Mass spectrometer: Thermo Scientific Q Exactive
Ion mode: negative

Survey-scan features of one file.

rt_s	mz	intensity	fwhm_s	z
143	275.046	1.7e5	6	-
143	214.109	1.4e5	5	-
143	220.147	1.2e5	9	-
143	697.292	8.3e4	9	-
143	277.181	8.3e4	5	-
143	629.464	6.4e4	7	-
143	679.318	5.9e4	7	-
143	249.150	5.1e4	5	-
143	225.186	4.6e4	7	-
143	621.474	3.8e4	5	-
144	154.015	2.8e5	9	-
144	118.005	4.8e4	38	-
144	126.936	4.5e4	5	-
145	179.038	2.5e5	4	1
145	149.024	2.0e5	9	-
145	251.013	1.5e5	6	-
145	171.056	5.9e4	5	-
145	600.493	5.3e4	8	-
145	313.239	4.9e4	6	-
145	101.981	4.1e4	22	-
145	655.552	3.6e5	10	1
145	293.176	3.4e5	5	1
145	587.417	1.8e5	7	1
145	601.432	1.1e5	7	1
145	143.991	9.8e4	32	-
145	701.558	9.6e4	8	1
145	648.325	5.1e4	8	-
145	583.416	4.7e4	7	-
146	655.422	3.2e5	11	1
146	127.004	7.6e4	3	-
146	729.589	4.1e4	9	-
146	236.105	3.9e4	8	-
147	233.155	3.8e5	9	-
147	253.124	7.0e4	7	-
147	296.617	6.9e4	7	-
147	94.951	4.5e4	17	-
148	715.443	4.9e4	8	1
148	343.171	1.0e5	6	-
149	305.024	8.3e4	11	-
149	242.176	5.3e4	4	-
